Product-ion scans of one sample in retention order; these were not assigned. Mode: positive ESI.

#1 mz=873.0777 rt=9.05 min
873.074;100.0
87.043;18.4
203.129;17.6
870.600;11.7
200.120;11.5
417.244;10.7
592.362;8.6
871.096;8.0
261.170;7.7
342.206;6.7

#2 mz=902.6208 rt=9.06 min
902.622;100.0
505.337;20.1
621.416;16.3
737.500;15.7
447.295;14.6
679.462;13.3
563.375;12.7
117.091;10.4
795.538;10.3
175.128;9.5

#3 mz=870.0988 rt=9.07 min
203.128;100.0
87.044;86.9
399.237;36.1
175.131;35.1
591.378;33.0
341.196;32.5
707.460;31.9
867.604;29.8
200.121;29.3
766.506;27.8

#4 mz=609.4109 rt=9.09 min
609.412;100.0
389.250;21.7
505.336;20.7
447.292;19.4
117.091;15.9
175.130;14.7
249.074;11.1
563.368;11.1
409.267;10.4
164.144;10.1

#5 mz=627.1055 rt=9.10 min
233.175;100.0
117.090;75.5
273.171;64.3
255.130;58.2
351.225;56.1
621.409;53.1
625.415;53.1
447.286;52.1
195.973;51.0
175.129;50.0

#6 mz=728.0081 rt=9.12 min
728.009;100.0
173.153;19.1
485.347;4.7
117.089;4.5
205.110;3.8
214.163;3.8
469.297;3.6
545.370;3.5
526.351;3.4
213.121;3.4

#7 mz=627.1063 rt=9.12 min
447.294;100.0
389.251;94.5
175.138;77.3
505.331;73.6
409.261;71.8
563.375;67.3
233.175;65.5
117.093;61.8
621.420;59.1
429.275;57.3

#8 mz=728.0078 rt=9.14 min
728.007;100.0
173.154;16.1
231.195;10.9
117.091;8.5
115.113;6.5
295.895;6.5
371.238;6.4
726.177;5.0
429.279;4.9
679.469;4.5

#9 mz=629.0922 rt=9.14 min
629.094;100.0
389.248;30.6
447.295;25.6
409.264;20.5
563.388;18.0
117.090;17.0
467.309;16.3
371.243;13.7
438.288;13.3
331.211;12.0

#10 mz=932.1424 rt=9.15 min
932.142;100.0
233.174;13.7
175.132;12.8
795.547;12.5
389.249;12.0
563.378;11.8
447.293;11.7
679.459;11.3
117.092;10.8
737.503;10.3

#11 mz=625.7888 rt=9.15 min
623.035;100.0
447.296;87.0
563.374;83.1
389.249;77.9
117.091;77.5
505.330;68.0
621.418;66.2
438.287;55.9
211.092;52.0
175.134;50.2

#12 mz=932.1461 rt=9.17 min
932.144;100.0
563.377;20.0
505.333;18.8
389.251;18.6
621.412;18.1
737.502;18.1
679.463;14.9
738.503;12.8
795.547;12.7
853.580;12.3

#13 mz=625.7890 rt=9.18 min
623.035;100.0
447.295;78.8
505.333;74.5
621.417;67.9
563.376;64.5
389.253;62.4
117.091;59.1
409.259;30.0
313.201;28.9
525.347;26.3

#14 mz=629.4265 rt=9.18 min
629.429;100.0
447.295;38.0
389.251;36.6
621.421;29.5
331.208;21.6
505.334;17.2
409.264;16.8
622.415;16.3
448.298;15.1
117.089;13.3

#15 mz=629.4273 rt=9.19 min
629.428;100.0
505.335;23.8
563.375;22.4
447.291;20.1
389.249;18.9
621.423;15.0
331.209;14.1
380.244;13.5
467.310;12.6
622.417;12.4

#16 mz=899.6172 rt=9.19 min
203.128;100.0
87.043;92.8
261.171;50.8
233.175;47.0
117.093;42.0
255.231;40.3
115.074;35.4
204.128;32.1
312.293;32.1
899.610;31.5

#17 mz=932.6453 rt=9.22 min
932.645;100.0
563.379;20.9
447.289;20.3
679.463;18.1
853.581;17.8
737.498;17.3
389.252;16.0
331.210;15.4
157.122;15.3
233.176;15.3

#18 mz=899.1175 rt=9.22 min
87.043;100.0
117.094;54.2
227.200;50.8
261.171;47.0
175.129;43.7
255.226;39.8
311.293;37.0
177.110;35.9
203.130;32.1
157.121;29.8

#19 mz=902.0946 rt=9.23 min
902.091;100.0
417.248;16.4
87.044;15.2
203.126;14.8
255.227;12.8
283.269;12.1
899.630;10.4
227.201;10.2
616.870;9.2
371.233;8.9

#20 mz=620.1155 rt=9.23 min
540.004;100.0
477.990;67.9
447.290;42.4
617.411;38.8
415.963;38.3
380.243;33.7
435.971;33.2
389.251;31.1
380.750;30.6
295.894;27.1

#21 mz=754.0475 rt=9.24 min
173.154;100.0
175.133;92.5
87.045;61.3
117.091;52.7
311.215;47.3
227.204;43.0
481.799;40.9
147.050;36.5
373.253;36.5
427.283;36.5

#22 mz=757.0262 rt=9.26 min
757.028;100.0
754.169;19.4
754.840;14.5
371.240;13.0
429.293;11.7
191.014;11.5
754.507;10.8
174.157;9.4
311.220;9.1
544.947;7.7

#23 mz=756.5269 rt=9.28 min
756.528;100.0
754.537;8.4
754.492;7.8
754.174;7.2
203.127;7.0
331.203;7.0
561.415;7.0
173.154;6.6
289.241;6.5
295.907;5.7

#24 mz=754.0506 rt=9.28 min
173.154;100.0
233.176;36.2
737.503;36.2
255.157;34.4
174.158;33.1
371.237;33.1
87.043;32.5
369.260;31.9
751.509;30.7
387.273;28.8

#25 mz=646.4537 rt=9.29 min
447.295;100.0
313.201;82.1
389.251;81.2
445.270;75.5
563.377;71.7
467.811;59.4
117.092;58.5
331.214;55.7
505.332;50.9
587.547;50.0

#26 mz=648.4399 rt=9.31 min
648.440;100.0
447.296;16.3
389.250;14.0
117.091;12.1
505.333;10.5
563.372;10.5
438.789;9.7
175.131;8.9
621.416;8.7
467.307;8.4

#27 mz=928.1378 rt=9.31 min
203.127;100.0
87.043;96.1
175.132;33.0
928.130;31.1
157.122;26.5
261.169;26.1
505.332;22.2
117.089;21.9
229.137;21.9
145.087;18.6

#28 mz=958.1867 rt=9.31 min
737.501;100.0
679.459;78.8
233.177;75.3
563.376;63.2
175.132;62.6
795.547;60.4
117.088;58.6
505.337;58.1
157.123;56.3
447.292;51.7

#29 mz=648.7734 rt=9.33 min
648.775;100.0
447.293;18.2
505.329;17.4
563.376;16.1
389.250;15.0
438.286;14.7
621.414;13.6
313.198;12.2
467.304;10.6
175.132;10.3

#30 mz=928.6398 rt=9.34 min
87.043;100.0
203.128;89.0
157.121;68.8
261.174;53.2
533.332;50.6
649.419;42.8
418.248;38.3
475.291;38.3
393.210;37.7
200.119;36.4

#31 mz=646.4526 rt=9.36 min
389.250;100.0
621.417;89.9
505.336;82.7
447.293;81.2
563.374;76.8
175.132;56.6
117.090;55.8
380.246;47.0
409.267;45.2
525.349;43.4

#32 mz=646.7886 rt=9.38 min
447.291;100.0
563.374;97.9
389.253;84.0
505.334;73.9
621.414;65.3
380.246;46.9
409.267;46.4
313.200;40.8
467.310;35.5
233.175;29.8

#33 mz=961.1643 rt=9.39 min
961.165;100.0
505.332;14.7
679.460;14.4
737.505;13.8
447.293;12.5
795.547;10.7
563.377;10.7
389.250;10.5
621.419;9.7
853.586;8.9

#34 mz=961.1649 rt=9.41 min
961.162;100.0
959.637;18.2
563.378;17.1
737.501;15.5
679.464;15.2
621.420;14.1
505.338;14.0
795.547;13.7
447.292;12.8
117.091;11.1

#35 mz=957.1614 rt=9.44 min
117.091;100.0
233.174;95.2
679.464;65.2
563.372;64.5
621.420;64.1
737.498;62.2
87.042;58.5
795.550;50.4
203.128;47.8
505.340;47.0

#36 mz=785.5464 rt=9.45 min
785.549;100.0
173.152;14.2
763.892;9.8
764.188;8.2
216.920;7.7
351.222;7.7
387.271;6.9
609.778;6.9
174.156;6.6
175.129;6.6

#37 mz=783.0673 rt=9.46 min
173.155;100.0
203.125;47.1
488.327;44.2
115.108;43.5
232.198;39.8
233.171;36.2
231.194;35.5
347.277;33.3
87.046;29.0
174.160;28.3

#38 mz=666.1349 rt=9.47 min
389.250;100.0
505.331;81.0
117.091;76.9
447.294;69.4
438.782;68.6
467.309;64.5
612.402;57.0
371.240;53.7
409.267;51.2
496.837;50.4

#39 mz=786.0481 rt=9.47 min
786.051;100.0
173.153;21.2
783.873;9.4
764.852;8.8
784.541;8.7
317.881;8.5
115.112;8.3
233.172;8.3
345.099;8.1
763.028;7.1

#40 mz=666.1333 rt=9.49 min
621.424;100.0
447.290;94.6
505.334;82.6
117.090;76.7
389.252;76.0
438.288;69.5
233.178;64.6
313.201;64.6
380.253;62.9
563.379;59.9

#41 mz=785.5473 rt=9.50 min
785.548;100.0
231.196;18.2
173.154;16.5
783.527;12.8
783.199;8.8
764.180;8.6
117.090;8.3
311.222;7.6
544.397;7.4
733.520;7.4

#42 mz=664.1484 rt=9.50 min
505.334;100.0
447.290;89.5
409.267;62.3
563.377;60.9
371.241;47.5
621.417;44.7
409.769;44.4
389.251;43.7
175.132;41.9
438.285;39.4

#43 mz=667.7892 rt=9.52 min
667.787;100.0
467.310;14.3
389.250;13.9
447.294;12.5
351.224;10.4
505.333;9.7
438.285;8.7
429.285;7.9
563.378;7.8
409.762;6.7

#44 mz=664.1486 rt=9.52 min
447.292;100.0
563.374;95.7
621.418;89.3
117.091;64.4
467.311;59.8
505.337;57.4
496.328;56.7
438.289;53.1
233.176;52.8
380.247;48.2

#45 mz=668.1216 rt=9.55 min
668.120;100.0
447.291;31.6
389.251;29.7
505.334;27.6
621.414;19.8
409.265;18.2
438.287;16.7
563.375;14.6
380.245;13.5
467.309;13.4

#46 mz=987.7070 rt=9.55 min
795.541;100.0
175.132;76.4
389.250;73.3
505.334;70.6
117.092;65.9
447.296;60.8
621.418;60.4
679.468;59.5
563.376;54.1
737.499;48.3

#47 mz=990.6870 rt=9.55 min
990.687;100.0
988.657;37.4
989.162;30.8
679.462;27.9
737.501;20.6
447.293;18.8
99.081;18.0
795.537;16.2
175.134;15.8
505.334;15.8

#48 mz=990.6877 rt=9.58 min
990.687;100.0
989.158;31.9
988.652;28.8
679.462;26.2
737.499;24.5
853.588;22.0
389.251;20.7
563.381;18.8
505.334;18.7
621.417;16.2

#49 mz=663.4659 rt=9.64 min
447.291;100.0
621.418;58.2
389.248;50.3
438.288;50.0
563.375;45.4
409.266;38.3
331.210;37.5
505.334;35.6
233.171;30.7
117.091;30.2

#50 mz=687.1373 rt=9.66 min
687.134;100.0
685.434;14.4
380.748;13.5
409.264;12.3
667.450;12.0
438.280;11.8
467.807;9.4
389.250;9.2
175.128;8.8
621.414;8.8

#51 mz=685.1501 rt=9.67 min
389.250;100.0
447.292;82.5
233.177;74.6
679.458;73.4
563.377;68.4
505.335;67.8
496.327;66.1
117.092;61.0
438.284;50.3
313.203;46.3

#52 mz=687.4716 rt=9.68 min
687.468;100.0
563.376;24.6
389.255;21.7
467.310;19.5
679.463;18.0
447.290;15.6
467.808;14.8
685.427;14.5
291.216;14.0
545.378;13.7

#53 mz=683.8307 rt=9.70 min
679.458;100.0
447.296;96.5
389.250;93.7
496.332;81.0
438.287;68.0
505.335;55.3
621.420;53.5
563.379;49.7
117.091;45.1
390.253;44.0

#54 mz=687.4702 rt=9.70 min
687.468;100.0
438.285;16.4
679.463;16.4
447.293;15.8
563.374;14.8
505.336;13.8
380.242;12.7
389.253;12.4
685.434;12.4
621.421;12.0

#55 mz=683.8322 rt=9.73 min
389.250;100.0
679.459;82.3
447.294;79.5
505.339;77.6
563.376;76.0
175.132;65.5
621.418;60.2
117.091;46.4
438.284;45.9
438.789;45.7

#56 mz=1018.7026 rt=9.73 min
1018.705;100.0
795.544;25.6
853.591;25.6
505.339;20.4
117.093;19.4
679.461;19.4
87.042;18.1
186.121;17.4
621.423;15.3
563.370;14.9

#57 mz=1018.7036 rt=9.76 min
1018.704;100.0
737.500;16.0
795.544;15.4
447.295;12.4
87.044;10.8
117.091;10.8
853.585;10.6
911.619;10.5
1016.216;10.2
563.376;10.0

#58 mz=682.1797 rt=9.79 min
447.293;100.0
505.336;98.0
679.462;74.9
389.252;70.5
563.377;60.8
621.418;56.1
175.132;52.1
680.461;51.7
438.286;49.7
371.237;41.4

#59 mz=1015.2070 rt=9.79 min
853.589;100.0
87.044;98.9
117.091;88.4
679.464;81.6
233.174;79.0
505.336;75.2
175.135;73.7
621.419;72.6
203.128;71.0
737.501;71.0

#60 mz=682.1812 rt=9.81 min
679.460;100.0
447.293;88.6
389.251;83.3
505.336;80.6
621.419;63.6
563.375;58.3
233.175;52.7
467.310;52.4
409.269;49.0
175.134;45.1

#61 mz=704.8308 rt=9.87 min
117.090;100.0
447.293;91.1
467.312;75.0
233.176;53.6
452.275;50.0
157.124;47.3
390.255;46.4
467.811;45.5
87.038;42.8
525.369;41.1

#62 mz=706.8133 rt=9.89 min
706.815;100.0
686.801;26.0
389.247;25.5
291.217;23.3
447.292;20.4
621.411;20.4
687.122;18.9
487.320;18.7
505.332;18.2
679.463;18.2

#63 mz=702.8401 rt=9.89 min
175.134;100.0
447.296;100.0
117.091;98.1
438.292;76.9
389.247;75.9
291.214;73.1
317.874;73.1
563.371;70.4
331.207;66.7
467.308;66.7

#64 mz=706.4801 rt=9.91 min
706.482;100.0
438.283;13.9
175.133;9.9
409.757;9.1
117.088;8.7
679.460;8.1
467.311;7.9
467.806;7.5
505.337;7.4
496.330;6.9

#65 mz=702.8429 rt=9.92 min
505.331;100.0
679.458;97.7
447.297;84.5
233.181;83.0
409.266;74.4
563.379;56.6
175.132;54.2
313.194;54.2
621.408;54.2
203.126;52.7

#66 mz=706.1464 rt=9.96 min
706.149;100.0
226.952;71.9
158.964;20.9
409.262;20.6
362.927;16.9
496.327;16.3
320.863;15.5
438.784;14.9
263.929;13.8
621.400;13.5

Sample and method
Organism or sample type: Homo sapiens
Mass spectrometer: maXis
Study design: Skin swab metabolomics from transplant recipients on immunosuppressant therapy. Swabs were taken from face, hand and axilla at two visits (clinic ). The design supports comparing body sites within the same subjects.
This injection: extract: methanol 100%; time: lab visit; treatment: immunosuppressant therapy after organ transplant; side: Right; material: hand skin swab; clinical group: transplant recipients, chronic illness; method: reverse phase C18, ESI positive, maXis Impact HD
Title: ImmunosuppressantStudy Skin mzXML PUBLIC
